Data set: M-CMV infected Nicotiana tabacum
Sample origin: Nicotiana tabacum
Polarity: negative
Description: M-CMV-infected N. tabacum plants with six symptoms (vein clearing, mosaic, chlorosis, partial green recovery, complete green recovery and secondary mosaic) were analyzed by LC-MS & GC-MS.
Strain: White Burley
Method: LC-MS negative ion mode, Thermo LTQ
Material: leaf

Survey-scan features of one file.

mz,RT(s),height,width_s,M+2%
708.7,39,3.8e3,2,-
299.9,39,3.7e3,3,-
871.5,39,3.6e3,3,-
807.6,39,3.5e3,2,-
319.9,39,3.5e3,4,-
767.6,39,3.5e3,3,-
972.6,39,3.3e3,3,-
787.8,39,3.2e3,3,-
869.0,39,2.9e3,4,-
701.7,39,2.9e3,4,-
703.8,39,2.8e3,3,-
837.2,39,2.6e3,3,-
152.1,39,2.4e3,5,-
879.9,39,2.0e3,4,-
678.6,39,1.9e3,4,-
930.5,39,1.8e3,3,-
828.8,39,1.7e3,3,-
485.9,40,4.2e3,2,-
324.0,40,3.9e3,4,-
699.8,40,2.8e3,4,-
761.7,40,2.7e3,4,-
688.7,40,2.6e3,7,-
753.0,40,2.4e3,4,-
484.1,40,2.4e3,6,-
471.0,40,2.4e3,3,-
829.7,40,2.3e3,2,-
929.2,40,2.2e3,3,-
758.8,40,1.9e3,4,-
994.5,40,1.9e3,3,-
711.9,40,1.9e3,5,-
588.9,40,1.9e3,3,-
461.0,40,1.9e3,2,-
949.4,40,1.6e3,3,-
733.9,40,1.6e3,3,-
449.0,40,5.4e3,3,-
387.0,40,4.8e3,4,-
447.0,40,4.6e3,3,-
510.8,40,4.1e3,3,-
317.1,40,4.1e3,3,-
229.1,40,3.8e3,3,-
423.9,40,3.6e3,3,-
218.1,40,3.6e3,4,-
447.9,40,3.5e3,3,-
890.8,40,3.4e3,2,-
635.0,40,3.0e3,3,-
878.0,40,3.0e3,3,-
610.8,40,2.9e3,3,-
330.2,40,2.8e3,3,-
736.9,40,2.6e3,3,-
474.1,40,2.6e3,9,-
594.3,40,2.5e3,4,-
425.0,40,2.5e3,6,-
982.7,40,2.3e3,4,-
456.9,40,2.3e3,4,-
735.9,40,2.2e3,3,-
357.0,40,2.2e3,5,-
857.0,40,2.1e3,5,-
446.0,40,2.0e3,6,-
525.8,40,1.9e3,4,-
670.8,40,1.7e3,2,-
472.0,40,1.7e3,6,-
298.1,41,5.2e3,2,-
636.1,41,5.0e3,2,-
395.1,41,4.7e3,2,-
408.9,41,4.4e3,3,-
83.0,41,4.3e3,2,-
331.2,41,4.1e3,3,-
379.1,41,4.1e3,3,-
527.9,41,4.0e3,3,-
189.1,41,3.8e3,2,-
356.1,41,3.7e3,7,-
311.1,41,3.6e3,6,-
348.0,41,3.4e3,3,-
423.0,41,3.1e3,5,-
344.0,41,3.0e3,2,-
858.9,41,2.8e3,3,-
435.0,41,2.3e3,8,-
912.5,41,2.3e3,3,-
556.9,41,2.2e3,2,-
478.8,41,2.1e3,8,-
589.9,41,2.0e3,3,-
533.0,41,1.9e3,9,-
350.9,41,1.9e3,5,-
392.0,41,1.9e3,2,-
634.0,41,1.8e3,4,-
302.1,41,1.8e3,5,-
808.2,41,1.6e3,3,-
955.4,41,1.6e3,3,-
429.1,41,1.5e3,7,-
397.0,41,5.3e3,2,-
426.0,41,4.7e3,3,-
113.1,41,4.2e3,5,-
442.0,41,4.2e3,3,-
434.1,41,3.7e3,2,-
369.0,41,3.7e3,3,-
629.0,41,3.6e3,2,-
598.2,41,3.5e3,3,-
579.0,41,3.2e3,5,-
116.2,41,3.2e3,3,-
174.2,41,2.9e3,5,-
